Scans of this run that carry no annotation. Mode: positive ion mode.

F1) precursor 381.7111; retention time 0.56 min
#mass/charge,Int.
381.7103,0.080
343.2309,0.070
292.1320,0.064
240.1319,0.108
239.1494,0.067
215.1384,0.185
181.0970,0.161
147.0436,0.092
137.0787,0.087
136.0752,1.000
129.1018,0.269
119.0484,0.060
91.0546,0.060
84.0434,0.049

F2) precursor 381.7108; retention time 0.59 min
#mass/charge,Int.
381.7101,0.064
292.1340,0.089
275.1027,0.059
240.1347,0.097
239.1508,0.096
215.1376,0.206
181.0958,0.150
147.0435,0.100
137.0769,0.076
136.0750,1.000
129.1022,0.250
119.0487,0.082
91.0555,0.149
84.0796,0.077

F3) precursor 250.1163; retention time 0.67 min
#mass/charge,Int.
250.1177,1.000
209.0336,0.119
206.1704,0.100
204.0086,0.112
203.0537,0.119
202.9716,0.112
167.9368,0.096
146.9175,0.100
130.0717,0.188
120.0782,0.115
111.0406,0.119
107.0433,0.119
96.0778,0.108
84.0788,0.108

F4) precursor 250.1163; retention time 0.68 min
#mass/charge,Int.
250.1181,1.000
229.0287,0.102
211.1102,0.102
191.0282,0.102
180.9487,0.107
172.1026,0.098
172.0812,0.102
171.1105,0.139
151.0868,0.098
147.1140,0.107
123.0772,0.094
122.0268,0.107
85.0686,0.111
84.0772,0.107

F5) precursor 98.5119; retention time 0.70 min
#mass/charge,Int.
96.0098,0.307
95.0099,0.093
90.9481,0.049
89.9407,0.047
87.1046,0.080
87.0036,1.000
86.0064,0.093
82.9949,0.044
77.9980,0.087

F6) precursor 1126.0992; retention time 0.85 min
#mass/charge,Int.
923.0066,0.083
922.0107,0.351
790.0094,0.029
677.9742,0.034
565.9668,0.017
229.9137,0.018
206.0980,0.082
205.0967,1.000
189.0737,0.082
188.0700,0.768
159.0904,0.042
146.0590,0.134
144.0795,0.032
118.0620,0.031

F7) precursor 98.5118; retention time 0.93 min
#mass/charge,Int.
96.0082,0.119
88.0152,0.099
87.0028,1.000
86.0061,0.075

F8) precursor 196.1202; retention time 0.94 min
#mass/charge,Int.
182.1062,0.115
167.0581,0.128
149.0677,0.115
140.0677,0.137
130.0855,0.154
129.1038,0.372
125.0917,0.120
123.0843,0.115
120.0787,1.000
119.0056,0.115
116.0729,0.188
112.1157,0.154
109.0748,0.137
95.0516,0.120

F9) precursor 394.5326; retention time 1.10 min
#mass/charge,Int.
376.1891,0.350
309.6740,0.168
309.1819,0.172
251.1500,0.307
244.1273,0.208
234.1252,0.230
223.1549,0.445
148.0611,0.555
138.0665,0.175
136.0750,0.252
130.0504,0.234
129.1057,0.172
110.0722,1.000
84.0441,0.442

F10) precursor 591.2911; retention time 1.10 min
#mass/charge,Int.
591.2888,1.000
582.2623,0.190
498.4850,0.114
474.7447,0.262
425.7210,0.228
359.0251,0.110
332.1482,0.404
223.1564,0.224
217.0719,0.107
187.0278,0.110
181.0971,0.155
178.1301,0.241
129.1036,0.186
110.0710,0.424

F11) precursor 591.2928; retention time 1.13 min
#mass/charge,Int.
591.2932,1.000
461.4804,0.138
427.0742,0.151
407.1943,0.138
381.1677,0.138
373.1702,0.138
361.1929,0.284
332.1508,0.349
328.7403,0.165
307.1935,0.147
235.0965,0.197
223.1538,0.261
178.1330,0.349
110.0733,0.161

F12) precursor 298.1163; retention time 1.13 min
#mass/charge,Int.
298.1119,1.000
292.0984,0.114
237.7339,0.106
237.1141,0.167
236.9874,0.095
213.0894,0.118
212.1361,0.125
186.1268,0.095
172.9776,0.099
133.0268,0.114
121.0782,0.095
103.0470,0.099
86.0960,0.129
84.0814,0.091

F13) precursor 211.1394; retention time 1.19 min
#mass/charge,Int.
205.1035,0.418
191.1129,0.354
183.1459,0.367
172.0562,0.367
166.0863,0.519
130.1148,0.367
128.1242,0.418
124.1135,0.329
121.0784,0.291
120.0777,1.000
115.9569,0.291
115.0818,0.329
104.0004,0.443
99.0591,0.380

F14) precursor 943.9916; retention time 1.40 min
#mass/charge,Int.
943.9985,1.000
758.1746,0.085
746.4684,0.102
637.3214,0.085
634.2621,0.088
540.7322,0.085
536.4045,0.102
504.0992,0.120
461.0490,0.092
455.1512,0.117
399.1069,0.120
310.0588,0.092
307.1270,0.085
283.1033,0.254

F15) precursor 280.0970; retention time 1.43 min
#mass/charge,Int.
280.0955,1.000
261.1266,0.174
245.1119,0.066
241.0146,0.068
211.0430,0.096
193.0183,0.159
188.0616,0.064
179.0001,0.096
155.0821,0.064
154.0696,0.083
144.0804,0.064
136.0733,0.136
107.0484,0.149
84.9605,0.068

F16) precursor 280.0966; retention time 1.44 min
#mass/charge,Int.
280.0992,1.000
262.1261,0.245
261.1241,0.863
233.0356,0.108
211.0501,0.134
211.0303,0.153
201.0513,0.099
187.0536,0.099
184.0516,0.099
181.0163,0.166
136.0757,0.392
107.0519,0.188
98.0585,0.188
84.0306,0.111

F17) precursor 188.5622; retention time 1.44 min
#mass/charge,Int.
181.9487,0.107
177.0540,1.000
173.1191,0.070
168.0498,0.301
154.0699,0.104
146.0564,0.080
141.0342,0.077
137.0712,0.097
137.0480,0.080
120.9658,0.097
120.0602,0.074
115.0063,0.087
107.0617,0.104
105.0222,0.077

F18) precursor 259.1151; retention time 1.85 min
#mass/charge,Int.
259.1155,1.000
222.1058,0.094
222.0232,0.103
221.0891,0.118
220.1068,0.097
201.1091,0.094
182.9918,0.097
146.0609,0.169
136.0769,0.142
129.0979,0.127
120.0527,0.109
112.9972,0.094
86.9725,0.106
84.0825,0.181

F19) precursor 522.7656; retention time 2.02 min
#mass/charge,Int.
514.7655,0.241
507.4955,0.241
498.4978,0.231
431.2087,0.246
373.1739,0.226
356.2018,0.221
355.1610,0.221
333.1475,0.347
332.1464,1.000
314.1324,0.216
235.0917,0.417
148.0643,0.472
129.1011,0.437
86.0965,0.327

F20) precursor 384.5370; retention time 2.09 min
#mass/charge,Int.
363.6787,0.201
363.1787,0.729
315.1535,0.467
296.1616,0.229
266.1236,0.330
259.1353,0.274
249.0982,0.184
237.1268,0.139
217.1179,0.449
183.1477,0.178
155.0921,0.354
110.0715,1.000
101.0708,0.279
84.0436,0.296

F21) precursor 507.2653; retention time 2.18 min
#mass/charge,Int.
507.2652,1.000
488.2858,0.067
395.2033,0.040
391.2279,0.048
377.1907,0.072
371.6898,0.039
266.1610,0.188
244.1670,0.286
244.1282,0.060
226.1500,0.049
147.1102,0.057
129.1021,0.230
110.0707,0.462
84.0804,0.145

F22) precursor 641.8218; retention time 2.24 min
#mass/charge,Int.
641.8228,0.731
533.7657,0.162
485.2383,0.229
397.1644,0.231
363.1796,0.131
315.1712,0.189
314.1715,1.000
269.1066,0.368
266.1244,0.139
252.0790,0.130
235.1172,0.174
217.1182,0.414
166.0625,0.091
110.0706,0.199

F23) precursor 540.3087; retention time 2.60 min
#mass/charge,Int.
537.3019,0.084
417.7394,0.103
316.1860,0.078
308.1975,0.096
228.1346,0.220
216.1422,0.122
215.1389,1.000
211.1449,0.083
200.1391,0.700
183.1495,0.132
183.1117,0.073
155.1176,0.126
141.1011,0.091
86.0961,0.187

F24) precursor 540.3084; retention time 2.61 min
#mass/charge,Int.
417.7383,0.105
316.1876,0.082
308.1979,0.065
228.1341,0.174
216.1414,0.088
215.1389,1.000
211.1442,0.067
201.1417,0.067
200.1393,0.623
183.1495,0.126
183.1121,0.069
155.1173,0.115
141.1019,0.065
86.0962,0.157

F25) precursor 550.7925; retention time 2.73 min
#mass/charge,Int.
365.2188,0.184
337.2238,0.115
263.1396,0.090
245.1252,0.087
235.1445,0.144
231.1046,0.091
230.1138,1.000
217.1328,0.117
213.0868,0.089
183.1499,0.079
155.0811,0.172
136.0753,0.252
120.0800,0.064
116.0700,0.046

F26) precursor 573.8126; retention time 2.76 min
#mass/charge,Int.
480.2592,0.033
476.2485,0.032
475.7500,0.127
475.2457,0.544
474.7441,1.000
426.7198,0.031
426.2173,0.058
344.1838,0.037
217.1351,0.033
215.1384,0.050
199.1442,0.108
171.1490,0.163
120.0803,0.049
116.0707,0.025

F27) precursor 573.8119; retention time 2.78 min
#mass/charge,Int.
508.2399,0.027
476.2492,0.026
475.7477,0.104
475.2462,0.486
474.7440,1.000
426.7188,0.026
426.2159,0.048
344.1811,0.036
230.1136,0.021
217.1334,0.022
215.1420,0.036
199.1435,0.094
171.1497,0.141
120.0797,0.031

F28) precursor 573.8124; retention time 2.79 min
#mass/charge,Int.
508.2419,0.036
475.7455,0.175
475.2455,0.524
474.7437,1.000
426.2148,0.058
230.1141,0.164
229.1558,0.038
217.1343,0.043
199.1432,0.117
195.1118,0.041
171.1503,0.125
120.0790,0.066
116.0704,0.046
86.0966,0.035

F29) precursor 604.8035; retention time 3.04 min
#mass/charge,Int.
602.3431,0.169
468.2158,0.145
343.1656,0.314
337.2286,0.316
326.2104,0.233
315.1732,0.218
237.1589,0.135
230.1120,1.000
229.1531,0.292
209.1218,0.174
183.1501,0.154
180.1015,0.373
155.0813,0.198
127.0861,0.145

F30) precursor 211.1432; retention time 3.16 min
#mass/charge,Int.
211.1398,1.000
190.0068,0.120
189.0032,0.235
183.1459,0.129
176.9780,0.092
169.0762,0.120
168.0599,0.134
164.0841,0.115
154.0739,0.171
131.0024,0.092
118.0605,0.106
114.9666,0.083
86.0914,0.101
84.9606,0.111

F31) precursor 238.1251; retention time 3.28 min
#mass/charge,Int.
238.1289,1.000
217.0751,0.059
215.1089,0.126
198.1163,0.059
191.1086,0.140
180.0888,0.080
179.0695,0.073
178.0668,0.150
154.9345,0.080
147.0941,0.115
138.0365,0.126
119.0886,0.122

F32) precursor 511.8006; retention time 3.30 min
#mass/charge,Int.
429.2740,0.158
401.2827,0.127
365.2183,0.124
340.7034,0.035
338.2310,0.038
337.2209,0.081
255.2143,0.130
254.2119,0.704
231.1146,0.089
230.1136,1.000
213.0879,0.053
155.0811,0.035
142.0859,0.315
133.0608,0.068

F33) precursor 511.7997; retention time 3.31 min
#mass/charge,Int.
430.2808,0.039
429.2732,0.150
401.2799,0.106
365.2181,0.138
337.2260,0.090
255.2142,0.133
254.2121,0.562
231.1158,0.103
230.1135,1.000
213.0856,0.058
183.1514,0.030
155.0793,0.036
142.0856,0.221
133.0609,0.048

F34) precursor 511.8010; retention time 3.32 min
#mass/charge,Int.
430.2761,0.110
429.2752,0.154
401.2809,0.092
365.2248,0.117
337.2210,0.051
255.2140,0.176
254.2121,0.624
232.1169,0.052
231.1166,0.135
230.1147,1.000
215.1385,0.060
213.0868,0.103
142.0845,0.170
133.0564,0.110

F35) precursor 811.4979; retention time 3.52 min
#mass/charge,Int.
811.4970,0.625
430.2953,0.025
429.2749,0.094
401.2824,0.038
384.2296,0.076
383.2273,0.173
286.1707,0.031
255.2138,0.220
254.2114,1.000
229.1582,0.054
155.0813,0.033
143.0911,0.023
142.0855,0.322
132.0841,0.021

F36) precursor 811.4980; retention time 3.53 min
#mass/charge,Int.
811.4998,0.571
430.2811,0.061
429.2814,0.113
402.2864,0.029
401.2776,0.063
384.2316,0.053
383.2289,0.132
255.2139,0.191
254.2133,1.000
254.1662,0.034
229.1558,0.171
201.1372,0.035
155.0803,0.055
142.0851,0.391

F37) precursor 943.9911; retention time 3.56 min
#mass/charge,Int.
943.9967,1.000
442.3737,0.289
441.3745,0.944
424.3615,0.418
423.3629,0.785
325.9336,0.155
269.0738,0.147
243.0518,0.177
221.1868,0.168
213.1259,0.177
203.1806,0.172
137.0961,0.194
129.0665,0.147
129.0532,0.168

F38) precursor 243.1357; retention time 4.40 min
#mass/charge,Int.
243.1343,1.000
235.0332,0.063
233.0297,0.038
215.1226,0.060
211.9740,0.101
203.0525,0.060
181.1241,0.073
167.0668,0.057
130.0600,0.098
120.0794,0.082
102.9666,0.079
97.9927,0.066

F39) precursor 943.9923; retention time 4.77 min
#mass/charge,Int.
943.9927,1.000
772.8524,0.080
747.7907,0.074
736.6600,0.074
727.6603,0.077
713.9779,0.095
704.6976,0.083
527.6475,0.098
387.9307,0.080
327.9739,0.077
202.1060,0.092
168.0380,0.089
129.1008,0.083
115.0309,0.074

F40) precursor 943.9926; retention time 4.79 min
#mass/charge,Int.
943.9888,1.000
806.5410,0.116
762.9606,0.093
643.5461,0.093
578.7590,0.096
498.7520,0.081
448.9822,0.139
401.8459,0.085
381.9418,0.116
339.9897,0.100
314.3589,0.096
297.0878,0.089
285.0018,0.081
136.9244,0.081

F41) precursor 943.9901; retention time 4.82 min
#mass/charge,Int.
943.9951,1.000
865.3976,0.139
792.8770,0.077
583.0435,0.090
518.9399,0.077
503.0712,0.074
428.0756,0.071
382.7203,0.074
345.2457,0.071
275.0771,0.077
251.8951,0.081
244.1315,0.084
129.0971,0.087
112.9881,0.096

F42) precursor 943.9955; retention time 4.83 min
#mass/charge,Int.
943.9936,1.000
793.0509,0.129
790.8517,0.124
785.3707,0.139
743.9305,0.120
649.6992,0.110
549.7653,0.110
489.5814,0.144
482.0895,0.115
281.7825,0.120
267.0920,0.115
265.1496,0.110
160.9001,0.158
107.9651,0.144

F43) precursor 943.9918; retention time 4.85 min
#mass/charge,Int.
943.9944,1.000
861.2266,0.086
832.0811,0.080
681.1602,0.076
648.2562,0.089
618.9133,0.083
612.1680,0.105
573.1296,0.102
535.8918,0.076
456.1504,0.080
368.3230,0.092
270.9598,0.080
251.1307,0.080
150.9867,0.080

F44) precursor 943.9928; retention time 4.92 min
#mass/charge,Int.
943.9921,1.000
877.9447,0.112
840.8282,0.087
814.9971,0.107
631.8172,0.103
621.3209,0.091
542.9759,0.095
464.9480,0.083
384.9934,0.116
353.1155,0.083
340.7922,0.095
250.9106,0.112
174.9935,0.083
146.0197,0.120

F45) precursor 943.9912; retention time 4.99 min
#mass/charge,Int.
943.9868,1.000
896.2310,0.078
865.2645,0.085
840.9893,0.078
829.4576,0.082
823.7053,0.089
764.5853,0.082
632.2720,0.142
563.2589,0.096
535.5713,0.085
473.9523,0.106
367.9086,0.089
246.9865,0.106
167.0141,0.099

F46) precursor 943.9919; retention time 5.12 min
#mass/charge,Int.
943.9915,1.000
908.8051,0.135
901.7240,0.135
824.2560,0.125
817.7221,0.135
795.2355,0.111
725.7692,0.120
654.9861,0.111
525.4951,0.139
284.1054,0.106
257.8229,0.115
181.1031,0.154
131.9542,0.111
117.9968,0.115

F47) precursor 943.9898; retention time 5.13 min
#mass/charge,Int.
943.9894,1.000
853.4880,0.067
817.0746,0.062
816.4574,0.060
746.5911,0.060
731.8797,0.067
714.7596,0.060
680.9201,0.069
553.8990,0.065
320.1786,0.060
314.8527,0.058
230.1138,0.065
215.1875,0.060
115.0403,0.065

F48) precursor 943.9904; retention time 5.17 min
#mass/charge,Int.
943.9899,1.000
833.8646,0.092
782.9121,0.108
636.6346,0.112
465.9722,0.104
459.8726,0.112
442.8540,0.085
430.9059,0.119
385.8902,0.085
320.9219,0.088
238.9362,0.088
235.1475,0.088
227.1519,0.112
103.0092,0.100

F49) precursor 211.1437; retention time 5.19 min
#mass/charge,Int.
211.1462,1.000
179.1362,0.090
162.0599,0.068
154.0730,0.068
143.9953,0.087
131.9301,0.100
126.9914,0.119
86.0971,0.135

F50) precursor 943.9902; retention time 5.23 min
#mass/charge,Int.
943.9985,1.000
870.6625,0.085
800.5101,0.085
791.7440,0.117
636.9495,0.079
617.8370,0.085
522.8976,0.076
506.0248,0.079
495.8958,0.076
467.9176,0.076
401.1331,0.101
296.9917,0.082
283.1089,0.082
80.9458,0.117

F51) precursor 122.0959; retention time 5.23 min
#mass/charge,Int.
122.0976,0.264
105.0699,1.000

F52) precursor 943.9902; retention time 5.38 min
#mass/charge,Int.
943.9933,1.000
903.0567,0.089
885.2378,0.107
847.8927,0.131
738.1533,0.107
732.0199,0.112
666.7265,0.093
593.8018,0.117
557.7260,0.093
446.2278,0.168
402.0114,0.093
290.8737,0.093
209.0126,0.122
135.1142,0.117

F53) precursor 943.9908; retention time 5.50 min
#mass/charge,Int.
944.0043,1.000
913.7925,0.083
794.5750,0.100
786.4725,0.091
737.2736,0.112
705.0330,0.108
691.3757,0.100
658.2269,0.095
656.7188,0.083
558.4922,0.112
336.9845,0.112
256.9380,0.079
212.1447,0.083
91.0797,0.311

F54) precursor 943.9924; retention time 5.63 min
#mass/charge,Int.
943.9897,1.000
925.0123,0.117
855.0040,0.085
622.9269,0.089
468.8365,0.103
413.1487,0.106
412.9292,0.113
368.9560,0.096
358.9154,0.085
305.7923,0.089
279.1233,0.110
269.0785,0.092
179.0148,0.106
79.0217,0.142

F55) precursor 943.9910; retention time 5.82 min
#mass/charge,Int.
943.9882,1.000
797.4765,0.087
687.3578,0.132
680.2784,0.103
592.3168,0.120
499.8227,0.124
484.8261,0.141
457.4514,0.161
431.8326,0.099
317.9572,0.165
261.0566,0.112
235.1186,0.099
182.1102,0.107
176.8913,0.083

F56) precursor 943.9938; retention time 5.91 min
#mass/charge,Int.
943.9892,1.000
940.9980,0.073
895.6572,0.114
833.7128,0.086
804.6607,0.118
769.4418,0.073
545.2340,0.100
504.8179,0.073
487.9775,0.083
472.8396,0.093
424.7484,0.073
406.7342,0.093
219.0816,0.104
200.0236,0.100

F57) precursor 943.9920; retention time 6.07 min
#mass/charge,Int.
944.0017,1.000
783.5739,0.094
747.3405,0.094
387.1825,0.094
344.9914,0.141
326.2638,0.103
325.8349,0.113
296.8036,0.108
276.9140,0.108
241.1027,0.089
237.0845,0.127
191.0994,0.089
142.9374,0.122
125.0324,0.131

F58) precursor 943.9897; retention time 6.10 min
#mass/charge,Int.
943.9837,1.000
752.8013,0.094
621.4111,0.094
520.8816,0.102
499.8737,0.098
460.8664,0.094
414.7736,0.118
404.7983,0.106
403.8276,0.098
392.2639,0.125
361.8872,0.102
253.9101,0.122
240.0892,0.110
218.0825,0.133

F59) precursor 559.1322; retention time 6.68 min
#mass/charge,Int.
559.1354,1.000
401.0161,0.078
358.0670,0.081
328.8188,0.058
301.2112,0.058
225.0399,0.149
223.9493,0.063
217.0026,0.068
195.0108,0.060
192.9809,0.060
181.8611,0.101
121.0981,0.068
117.9587,0.058
80.9485,0.108

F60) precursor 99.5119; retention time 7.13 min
#mass/charge,Int.
98.0069,0.156
97.0096,1.000
88.0037,0.233

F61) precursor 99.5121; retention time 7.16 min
#mass/charge,Int.
98.0068,0.257
97.0092,1.000
89.0012,0.139
88.0044,0.253
83.9996,0.114

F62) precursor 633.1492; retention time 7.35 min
#mass/charge,Int.
633.1482,1.000
631.4239,0.059
586.1823,0.040
431.0818,0.042
394.7319,0.044
357.0638,0.053
355.0456,0.059
344.0017,0.038
287.0944,0.042
285.0086,0.055
211.0121,0.053
178.0071,0.068
162.8956,0.044
158.0593,0.055

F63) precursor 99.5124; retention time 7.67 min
#mass/charge,Int.
98.0088,0.105
97.0680,0.046
97.0105,1.000
89.0018,0.100
88.0055,0.569
87.0029,0.109

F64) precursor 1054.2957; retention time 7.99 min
#mass/charge,Int.
1054.2943,0.226
505.1033,0.192
503.1069,0.554
431.0852,0.236
430.0878,0.240
429.0941,0.378
359.0284,0.377
357.0658,0.191
356.0743,0.277
355.0707,1.000
299.0613,0.572
295.1044,0.239
239.0941,0.698
225.0436,0.233

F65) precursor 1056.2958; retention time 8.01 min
#mass/charge,Int.
577.1297,0.213
503.1069,0.440
431.0854,0.216
429.0932,0.423
359.0299,0.277
355.0716,0.817
299.0599,1.000
295.1049,0.303
281.0529,0.277
239.0933,0.488
225.0459,0.346
221.0840,0.430
149.0450,0.267
147.0659,0.288

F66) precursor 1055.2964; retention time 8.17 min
#mass/charge,Int.
577.1326,0.275
504.1143,0.278
503.1149,0.702
430.0946,0.236
429.0917,0.393
356.0684,0.480
355.0715,1.000
341.0157,0.334
300.0595,0.320
299.0637,0.922
285.0078,0.264
281.0505,0.247
239.0914,0.646
225.0402,0.258

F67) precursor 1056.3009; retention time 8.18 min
#mass/charge,Int.
503.1071,0.402
430.0885,0.233
429.0892,0.405
359.0260,0.284
357.0662,0.197
356.0703,0.295
355.0699,1.000
300.0648,0.184
299.0618,0.481
295.1031,0.198
281.0540,0.184
239.0959,0.598
225.0413,0.202
221.0824,0.211

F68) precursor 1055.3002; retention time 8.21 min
#mass/charge,Int.
504.1096,0.306
503.1066,0.725
429.0891,0.474
359.0261,0.350
356.0713,0.435
355.0741,0.961
301.0595,0.316
299.0632,0.757
295.1039,0.268
239.0968,1.000
225.0467,0.316
221.0846,0.547
167.0544,0.418
149.0438,0.480

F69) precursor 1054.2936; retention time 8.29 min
#mass/charge,Int.
503.1084,0.497
429.0845,0.421
359.0281,0.360
356.0682,0.387
355.0704,0.799
300.0602,0.362
299.0624,1.000
295.1027,0.376
281.0526,0.461
239.0924,0.474
225.0411,0.490
221.0838,0.331
167.0553,0.501
149.0428,0.523

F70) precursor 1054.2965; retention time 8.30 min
#mass/charge,Int.
504.1093,0.191
429.0864,0.500
359.0299,0.211
356.0678,0.211
355.0719,1.000
341.0223,0.204
299.0615,0.754
295.1042,0.270
281.0522,0.228
266.9988,0.244
240.0946,0.248
239.0958,0.841
225.0408,0.750
149.0447,0.585

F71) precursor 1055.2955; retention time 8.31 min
#mass/charge,Int.
1055.3094,0.247
503.1079,0.369
429.0930,0.592
359.0333,0.373
357.0621,0.243
356.0697,0.325
355.0690,1.000
300.0630,0.243
299.0618,0.738
239.0963,0.612
225.0419,0.297
221.0829,0.280
167.0549,0.356
149.0442,0.492

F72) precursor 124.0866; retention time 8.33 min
#mass/charge,Int.
124.0867,1.000
83.0598,0.014

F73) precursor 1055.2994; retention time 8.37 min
#mass/charge,Int.
1055.3132,0.324
503.1133,0.784
429.0943,0.589
359.0287,0.570
356.0748,0.375
355.0724,1.000
301.0582,0.483
299.0626,0.748
281.0492,0.317
239.0944,0.757
225.0443,0.430
221.0812,0.377
167.0548,0.310
149.0434,0.567

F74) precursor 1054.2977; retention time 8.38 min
#mass/charge,Int.
1054.3005,0.214
503.1066,0.511
359.0307,0.227
357.0712,0.243
356.0733,0.416
355.0705,1.000
299.0623,0.480
295.0977,0.203
240.1025,0.218
239.0965,0.919
225.0388,0.257
221.0834,0.281
167.0593,0.205
149.0454,0.344

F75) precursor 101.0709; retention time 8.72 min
#mass/charge,Int.
101.0688,1.000
99.0065,0.053
98.0066,0.209
89.0012,0.186

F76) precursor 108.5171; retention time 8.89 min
#mass/charge,Int.
88.0055,0.808
80.9404,1.000

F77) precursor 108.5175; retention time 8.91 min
#mass/charge,Int.
108.5182,0.562
104.4979,1.000
97.0090,0.562

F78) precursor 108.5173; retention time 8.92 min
#mass/charge,Int.
106.0108,0.724
96.9925,1.000
93.0024,0.896

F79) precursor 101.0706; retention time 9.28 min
#mass/charge,Int.
101.0712,1.000
89.0006,0.115

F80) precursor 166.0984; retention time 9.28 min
#mass/charge,Int.
166.0989,1.000
163.8451,0.109
149.0890,0.094
148.0854,0.156
126.0607,0.106
125.0849,0.172
124.0851,0.516
124.0550,0.094
123.0877,0.091
107.0593,0.128
106.0664,0.091
92.0425,0.056
83.0593,0.112
83.0213,0.059

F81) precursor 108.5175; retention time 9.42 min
#mass/charge,Int.
98.9434,0.500
83.0611,0.786
81.0436,1.000

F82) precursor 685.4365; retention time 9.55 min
#mass/charge,Int.
685.4353,1.000
684.4527,0.006

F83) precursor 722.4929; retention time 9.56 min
#mass/charge,Int.
686.4381,0.205
685.4357,1.000
665.4619,0.072
664.4621,0.362
663.4590,0.536
608.3967,0.068
607.3892,0.145
551.3281,0.102
496.2638,0.165
495.2643,0.437
440.2068,0.089
439.2044,0.210
327.0806,0.220
251.0443,0.067

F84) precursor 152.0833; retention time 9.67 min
#mass/charge,Int.
152.0807,1.000
140.0579,0.041
136.0770,0.078
135.0628,0.097
133.9340,0.044
124.0890,0.144
124.0486,0.066
118.9694,0.119
111.0858,0.088
110.0732,0.144
108.0831,0.063
107.0600,0.088
106.0651,0.107

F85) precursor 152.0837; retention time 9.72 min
#mass/charge,Int.
152.0816,1.000
149.0699,0.086
140.0567,0.066
137.1072,0.086
135.0639,0.093
133.0760,0.128
125.0802,0.109
124.0898,0.167
118.9654,0.066
111.0749,0.187
110.0708,0.206
108.0863,0.093
82.9431,0.054
82.0630,0.082

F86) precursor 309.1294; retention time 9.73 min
#mass/charge,Int.
309.1303,1.000
307.1805,0.081
307.1466,0.183
264.9921,0.074
251.1642,0.088
249.1115,0.099
240.1323,0.077
226.9770,0.141
214.0777,0.088
196.0943,0.085
158.9594,0.102
140.9554,0.081
123.0798,0.085
87.9844,0.074

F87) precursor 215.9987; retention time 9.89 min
#mass/charge,Int.
215.9948,0.062
194.9595,0.054
176.1196,0.043
175.0520,0.054
173.9880,0.446
173.1025,0.062
158.0634,0.065
145.0745,0.065
133.9302,0.046
132.0791,0.065
87.9765,1.000
80.9447,0.092

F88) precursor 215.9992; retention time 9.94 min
#mass/charge,Int.
175.1360,0.199
174.1019,0.171
173.9889,1.000
160.0546,0.111
149.1084,0.060
138.1003,0.093
96.0697,0.065
90.9745,0.120
87.9768,0.519
80.9481,0.444

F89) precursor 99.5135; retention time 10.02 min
#mass/charge,Int.
98.0086,0.181
97.0108,1.000
96.0101,0.189
93.0017,0.024
90.9488,0.050
90.0024,0.014
89.0028,0.128
88.0056,0.567
87.0051,0.402
83.9975,0.021
79.9955,0.017
78.9999,0.067
78.0003,0.091
74.9377,0.018

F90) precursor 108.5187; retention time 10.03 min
#mass/charge,Int.
106.0160,0.023
105.0143,0.035
99.9484,0.021
97.0106,0.019
96.0105,0.558
95.0124,0.074
90.9480,0.014
89.9344,0.012
88.0052,0.056
87.0051,1.000
86.0076,0.145
82.9981,0.019
78.9993,0.015
78.0005,0.119

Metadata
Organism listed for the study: Homo sapiens
MS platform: maXis
Sample: method: C18 reverse phase, positive ESI, maXis Impact HD; strain: Fusobacterium nucleatum subsp. animalis F0419; setting: anaerobic; medium: tryptic soy broth; extract: SPE, 100% methanol elution; material: culture supernatant
Study: HMP cultures full set
Repository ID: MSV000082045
